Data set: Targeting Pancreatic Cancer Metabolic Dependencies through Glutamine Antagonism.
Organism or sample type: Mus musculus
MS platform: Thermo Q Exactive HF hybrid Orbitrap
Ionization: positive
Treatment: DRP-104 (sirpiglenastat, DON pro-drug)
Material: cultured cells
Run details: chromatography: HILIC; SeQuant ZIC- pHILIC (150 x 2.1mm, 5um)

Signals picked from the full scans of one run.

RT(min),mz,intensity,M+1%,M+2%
9.61,88.076,1.4e5,-,-
9.61,146.081,1.3e5,-,-
9.61,447.159,1.2e5,-,-
9.61,144.096,1.1e5,-,-
9.61,129.092,6.8e4,-,-
9.61,212.208,6.4e4,-,-
9.61,260.196,5.1e4,-,-
9.61,182.125,5.1e4,-,-
9.61,77.979,4.4e4,-,-
9.61,138.055,4.1e4,-,-
9.61,192.156,4.1e4,-,-
9.61,706.535,3.8e4,-,-
9.61,145.979,3.4e4,-,-
9.61,125.071,3.2e4,-,-
9.63,212.151,2.0e5,-,-
9.63,121.897,1.1e5,-,-
9.63,78.000,9.5e4,-,-
9.63,487.516,7.1e4,-,-
9.63,78.023,6.6e4,-,-
9.63,228.196,6.2e4,-,-
9.63,129.064,5.7e4,-,-
9.63,184.085,5.7e4,-,-
9.63,137.060,4.8e4,-,-
9.63,153.041,4.1e4,-,-
9.63,100.112,3.9e4,-,-
9.63,130.966,3.5e4,-,-
9.63,419.314,3.3e4,-,-
9.65,121.899,1.3e5,-,-
9.65,78.013,1.3e5,-,-
9.65,121.855,1.3e5,-,-
9.65,251.054,1.2e5,-,-
9.65,212.152,1.2e5,-,-
9.65,446.166,9.9e4,-,-
9.65,212.770,3.8e4,-,-
9.65,130.054,3.5e4,-,-
9.65,139.119,3.4e4,-,-
9.68,130.133,2.1e5,-,-
9.68,172.116,9.7e4,-,-
9.68,211.367,4.7e4,-,-
9.68,307.064,3.7e4,-,-
